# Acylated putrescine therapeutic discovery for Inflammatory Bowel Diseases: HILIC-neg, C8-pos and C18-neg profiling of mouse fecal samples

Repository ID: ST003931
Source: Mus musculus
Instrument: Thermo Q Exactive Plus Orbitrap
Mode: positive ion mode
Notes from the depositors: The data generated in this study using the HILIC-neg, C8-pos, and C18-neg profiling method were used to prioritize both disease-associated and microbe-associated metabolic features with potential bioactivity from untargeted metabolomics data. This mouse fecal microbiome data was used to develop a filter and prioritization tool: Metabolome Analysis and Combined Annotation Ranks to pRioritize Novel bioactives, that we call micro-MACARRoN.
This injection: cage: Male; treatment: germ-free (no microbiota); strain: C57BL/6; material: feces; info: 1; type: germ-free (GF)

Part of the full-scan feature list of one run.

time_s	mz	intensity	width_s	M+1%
390	701.617	9.6e6	4	52
390	697.656	8.9e6	3	51
390	321.315	2.2e6	4	26
391	369.383	1.5e7	5	25
391	551.423	2.4e6	6	39
393	622.443	6.2e7	4	35
393	409.328	2.7e7	4	25
393	387.346	1.8e7	4	25
393	404.373	1.4e7	4	27
393	746.662	4.8e6	4	47
393	369.335	4.5e6	4	22
393	681.649	2.0e6	4	46
393	431.388	1.7e6	4	31
393	644.425	2.7e6	4	-
393	488.445	8.1e6	4	33
393	795.667	2.0e6	3	61
393	418.388	1.5e6	4	25
395	585.412	1.1e7	5	39
395	580.456	6.1e6	5	37
395	383.366	4.2e6	5	32
398	419.315	6.9e6	10	-
398	592.456	2.1e6	4	41
398	597.412	4.8e6	5	39
399	420.318	1.9e6	11	-
400	441.297	2.7e6	10	-
402	512.503	2.1e6	4	35
406	587.428	1.9e6	4	34
409	599.427	2.7e7	6	37
409	594.472	1.7e7	5	39
409	397.382	1.2e7	5	30
409	568.427	2.2e6	10	-
409	569.432	1.6e6	5	-
409	812.509	1.6e6	6	51
409	615.401	1.4e6	7	45
415	551.424	2.1e6	4	49
419	397.346	1.4e6	4	31
422	601.443	7.5e6	5	38
422	596.488	2.5e6	4	41
422	479.385	1.8e6	5	-
422	373.367	2.1e6	4	26
422	439.393	2.0e6	5	36
422	390.394	1.8e6	4	24
423	395.349	6.8e6	4	26
424	340.357	6.9e6	4	24
427	516.477	2.0e6	4	38
429	366.372	4.3e6	4	26
429	421.365	2.3e6	5	29
429	388.354	1.4e6	4	27
431	540.534	2.1e6	6	40
432	385.346	2.9e6	4	28
432	437.359	5.1e6	4	28
432	432.404	1.8e6	4	29
432	415.377	1.6e6	4	25
436	429.372	5.3e6	4	33
436	469.364	3.4e6	4	30
440	433.343	2.4e6	4	34
441	411.361	1.1e7	4	30
444	604.455	1.6e6	10	-
444	604.789	1.7e6	9	-
445	663.482	1.4e6	3	46
447	399.361	2.4e7	4	30
447	421.343	3.8e6	3	32
449	531.407	2.6e6	4	36
451	551.424	1.8e6	4	45
453	411.361	2.0e7	4	32
453	433.343	2.8e6	5	32
453	623.802	2.1e6	10	93
453	409.382	1.4e6	3	38
454	599.445	1.4e6	5	-
454	569.433	1.7e6	4	39
454	568.426	1.5e6	5	-
460	657.825	1.5e6	9	35
462	568.565	4.5e6	4	39
462	734.576	6.2e6	4	46
462	756.558	5.9e6	3	44
462	643.149	2.3e6	8	109
462	740.520	2.2e6	4	47
462	658.159	1.5e6	10	11
463	368.388	1.4e6	5	16
463	416.364	2.8e6	4	38
464	413.377	6.9e7	4	32
464	435.359	9.8e6	4	32
464	825.747	2.3e6	3	65
464	444.419	1.8e6	6	33
466	706.857	1.4e6	8	-
466	691.847	1.4e6	9	113
467	677.172	1.4e6	10	104
470	662.831	2.6e6	10	61
471	662.497	2.1e6	10	35
471	465.391	4.1e6	4	30
471	460.435	2.3e6	4	28
471	443.409	1.4e6	4	-
474	716.521	3.6e6	5	45
474	576.498	3.4e6	14	-
474	726.204	1.4e6	9	17
474	711.194	1.4e6	9	131
475	577.501	1.4e6	14	-
475	397.382	1.3e7	3	32
475	431.386	6.1e6	4	27
476	430.379	1.2e7	4	-
476	580.529	2.1e6	4	39
476	445.367	1.8e6	5	30
476	696.853	1.7e6	9	13
477	429.372	6.9e6	5	-
477	716.565	6.3e6	4	46
477	738.547	2.9e6	5	46
477	698.555	1.5e6	4	45
477	696.519	1.4e6	9	-
478	682.178	2.8e6	9	13
479	681.844	2.6e6	9	32
480	682.513	1.8e6	9	-
481	730.541	1.5e6	8	42
482	780.552	1.6e6	4	54
482	236.071	8.2e6	136	-
482	685.623	3.6e6	4	49
482	360.323	3.4e6	29	26
487	444.419	1.5e6	5	32
487	427.393	1.3e6	5	34
487	701.191	2.3e6	9	118
487	958.644	2.1e6	3	52
487	963.600	2.0e6	3	59
488	740.563	1.7e6	3	45
488	718.581	1.7e6	4	45
488	596.596	1.2e7	3	41
490	415.393	1.4e6	4	38
491	852.558	2.1e6	4	47
491	575.502	1.6e6	4	-
491	437.374	1.4e6	4	38
491	750.223	1.3e6	8	-
492	735.548	1.3e6	9	16
492	706.537	1.4e6	4	43
492	756.552	1.4e6	6	-
494	721.207	1.6e6	9	-
494	536.165	1.3e6	3	48
494	584.500	1.3e6	3	42
495	703.573	7.3e6	4	44
495	720.538	1.9e6	10	118
497	550.627	3.6e6	5	44
498	939.600	1.9e6	3	53
500	782.568	2.0e7	4	49
500	804.550	1.6e6	4	48
502	732.552	2.6e6	6	-
502	739.885	1.6e6	9	126
503	538.518	3.0e6	4	37
503	560.500	4.1e6	4	39
505	705.589	3.0e6	4	-
505	562.519	2.0e6	3	38
506	706.592	1.3e6	3	-
507	473.398	6.1e7	4	-
507	495.379	1.3e7	4	34
507	490.424	2.4e8	4	34
508	504.440	2.7e7	5	37
508	474.401	2.0e7	4	19
508	531.451	7.2e6	5	40
508	962.815	4.5e6	3	72
508	511.353	3.0e6	4	38
508	759.901	1.4e6	8	-
509	806.567	1.4e6	4	49
512	758.568	4.6e7	4	50
512	780.549	3.8e6	4	45
512	540.534	1.9e6	3	40
512	562.516	1.7e6	3	40
513	782.568	8.6e6	4	48
514	624.628	7.3e6	3	44
514	538.518	1.5e6	3	38
514	646.539	1.7e6	4	45
514	637.479	1.7e7	4	44
514	632.524	1.3e7	3	44
514	653.453	2.0e6	4	40
520	786.590	2.8e6	5	-
520	806.566	1.8e6	4	49
520	784.584	2.1e7	5	49
521	734.568	8.0e6	4	44
524	383.366	1.7e6	5	33
526	613.479	5.7e6	5	41
526	608.524	3.6e6	5	40
526	552.431	1.6e6	4	-
526	583.450	1.4e6	4	48
530	782.565	2.2e6	3	50
530	766.572	1.8e6	3	47
530	760.583	2.5e7	4	46
532	634.539	1.1e8	3	43
532	639.494	5.7e7	5	42
532	648.554	1.1e7	4	44
532	655.468	3.9e6	6	46
532	617.513	3.4e6	4	44
532	599.501	1.5e6	4	40
532	337.272	2.2e6	3	23
533	675.565	1.6e6	4	-
535	579.440	4.1e6	4	39
535	601.422	1.5e6	6	-
536	397.382	2.7e6	5	31
537	610.183	3.3e6	3	56
538	540.534	2.4e6	4	37
539	808.581	1.6e6	4	-
539	786.599	1.8e7	4	48
539	360.323	2.1e6	7	-
540	810.599	3.4e6	4	52
542	313.273	1.8e6	4	22
542	610.540	4.4e7	3	41
542	615.495	3.9e7	5	42
542	631.468	3.0e6	5	42
542	625.558	2.8e6	4	-
542	575.502	1.9e6	5	47
542	337.273	1.3e6	3	21
543	624.555	6.7e6	4	-
547	593.455	9.2e6	4	44
547	615.438	3.3e6	4	44
548	548.503	1.2e7	4	40
548	562.518	2.4e6	3	36
548	553.458	1.5e6	3	-
548	702.541	1.4e6	4	46
548	840.651	3.5e6	3	50
549	818.669	4.5e6	4	52
549	812.614	1.7e6	4	50
550	641.510	3.7e7	5	44
550	636.555	6.8e7	3	44
550	650.570	6.5e6	4	52
550	657.484	2.7e6	6	50
550	601.517	2.1e6	4	43
550	339.288	1.4e6	3	24
551	663.452	4.5e7	4	47
551	680.479	2.5e7	4	47
551	694.494	8.5e6	4	45
551	685.434	3.7e6	6	47
551	721.505	3.6e6	3	50
551	551.502	1.8e6	5	-
552	844.686	3.4e6	3	48
553	586.539	4.5e6	5	41
553	866.667	2.8e6	4	52
553	591.495	3.6e6	4	37
556	788.615	3.1e6	4	49
556	824.657	2.7e6	3	53
560	617.510	1.6e7	4	42
560	633.484	1.5e6	4	43
560	612.555	1.9e7	3	41
560	626.571	3.3e6	3	41
560	577.517	1.4e6	4	45
562	832.686	3.2e6	3	55
562	854.668	3.1e6	4	56
562	580.544	2.2e6	3	44
565	568.566	1.4e6	4	39
568	643.526	2.2e7	5	41
568	638.571	2.1e7	4	44
568	652.586	3.1e6	4	42
568	659.500	2.1e6	5	42
570	480.477	2.2e6	3	35
570	463.450	1.7e6	3	33
570	485.432	1.6e6	3	35
572	684.202	2.8e6	3	65
573	868.684	6.0e6	3	53
573	846.702	4.2e6	4	54
574	664.587	1.7e6	4	45
575	669.542	2.2e6	4	-
576	579.534	2.3e6	4	43
578	619.526	6.6e6	6	39
578	614.571	4.2e6	5	40
580	852.689	1.6e6	4	54
584	706.631	1.3e6	4	-
585	645.542	3.4e6	4	44
585	640.587	2.3e6	4	44
588	626.590	1.4e6	4	46
590	753.581	2.4e6	3	58
594	622.612	1.4e6	4	45
594	668.654	2.0e6	4	47
594	690.636	1.9e6	4	45
599	647.458	1.8e7	3	47
601	647.558	2.7e6	6	42
602	642.602	1.8e6	6	-
607	758.221	1.9e6	3	71
613	837.657	3.0e6	4	60
613	832.702	1.9e6	4	58
613	536.437	1.4e6	4	45
614	567.456	1.3e6	4	47
618	672.626	2.4e6	4	52
618	650.644	6.8e6	4	45
620	662.622	1.6e6	4	53
620	648.607	8.2e6	3	50
620	653.562	5.1e6	4	49
628	893.719	1.4e6	6	62
628	659.594	2.2e6	3	39
628	888.764	1.3e6	5	58
629	562.534	7.5e6	4	45
629	545.508	1.8e6	5	42
629	583.463	1.5e6	5	42
629	814.670	1.7e6	3	57
629	819.625	1.5e6	4	61
639	754.648	1.7e6	3	58
639	759.604	1.4e6	4	55
640	832.239	1.3e6	4	76
642	678.675	1.5e6	4	51
646	812.654	4.5e6	4	62
646	817.609	4.4e6	4	60
650	687.625	1.3e6	4	-
651	360.323	2.6e6	125	-
653	688.638	1.6e6	5	54
661	826.669	3.9e6	4	61
661	795.627	3.9e6	4	60
661	841.608	2.0e6	6	54
661	716.669	1.9e6	4	61
661	812.654	2.3e7	3	61
661	817.609	1.0e7	4	60
661	836.653	1.5e6	5	66
662	892.737	3.0e6	3	62
662	897.693	1.9e6	3	62
675	894.753	2.8e7	3	62
675	899.709	1.2e7	4	64
675	908.768	2.9e6	3	67
675	915.682	1.9e6	4	62
682	706.648	2.0e6	3	52
682	877.715	1.6e6	5	-
683	870.753	1.7e7	4	60
683	875.708	8.3e6	4	61
683	884.768	1.8e6	4	60
684	766.648	2.1e6	3	52
686	820.737	1.5e6	4	56
688	896.768	1.3e8	3	63
688	910.783	8.4e6	4	66
688	917.697	2.7e6	6	69
688	901.723	2.4e7	5	62
691	846.753	5.2e6	4	57
692	851.708	2.0e6	4	63
692	687.604	1.8e6	3	52
692	682.648	3.9e6	3	49
694	796.737	2.2e6	4	51
696	872.768	1.0e8	4	60
696	877.723	2.1e7	5	60
696	886.783	7.5e6	5	60
696	288.289	3.9e6	320	-
696	893.697	2.7e6	5	57
697	880.714	2.9e6	4	69
698	708.664	2.7e6	4	50
698	842.700	1.7e6	4	61
698	847.655	1.7e6	3	59
698	825.673	1.4e6	3	56
699	822.753	2.3e6	4	58
701	898.784	1.0e8	4	63
701	912.799	7.4e6	4	66
701	919.712	2.4e6	5	62
701	903.739	2.0e7	5	65
704	848.769	2.7e7	4	60
704	853.724	7.7e6	4	60
704	862.784	2.5e6	4	64
707	671.572	2.4e6	3	53
708	666.617	5.1e6	4	48
708	369.351	2.8e6	4	29
709	874.784	6.2e7	4	61
709	879.739	1.7e7	5	60
709	888.799	5.4e6	4	58
709	895.713	2.1e6	5	61
712	692.633	6.9e6	4	52
712	697.588	3.1e6	3	52
712	829.724	2.4e6	3	55
712	395.366	2.4e6	5	31
713	824.769	8.3e6	4	59
715	900.800	5.8e7	4	63
715	905.755	1.5e7	4	64
715	914.815	4.7e6	4	66
715	921.729	1.8e6	4	65
715	706.648	4.6e6	5	57
716	409.382	4.2e6	5	34
716	711.603	1.9e6	6	57
719	850.784	1.3e7	4	59
719	383.366	4.5e6	4	29
719	855.740	4.0e6	4	60
719	685.588	3.6e6	4	-
719	680.633	8.4e6	4	50
719	926.815	3.0e6	4	67
719	686.591	1.9e6	4	-
724	876.800	2.2e7	4	62
724	890.816	2.1e6	4	67
724	881.755	8.1e6	5	61
725	369.351	1.7e6	5	28
725	668.633	1.4e6	4	49
728	720.664	3.7e6	4	55
728	423.398	3.1e6	4	34
728	725.619	2.2e6	4	53
730	902.816	2.0e7	4	62
730	907.771	6.7e6	5	63
730	916.831	1.7e6	5	64
730	694.649	1.9e7	5	52
730	397.382	1.1e7	5	32
730	699.604	8.2e6	5	51
730	708.664	3.0e6	7	56
730	682.648	1.9e6	5	-
733	852.800	3.0e6	4	62
735	928.831	2.7e6	4	64
738	383.367	1.5e6	5	-
738	878.816	3.3e6	4	62
738	831.721	1.7e6	4	59
738	883.771	1.5e6	4	58
742	423.398	1.6e6	10	33
742	696.664	4.3e6	4	50
742	701.620	3.7e6	4	47
744	909.787	1.9e6	5	-
745	904.832	3.9e6	5	62
749	397.382	4.1e6	5	32
750	930.847	1.5e6	5	63
786	360.323	2.9e6	123	-
807	242.211	5.2e6	218	-
809	369.383	1.8e6	154	-
817	282.904	1.5e6	130	-
846	256.263	2.6e6	506	-
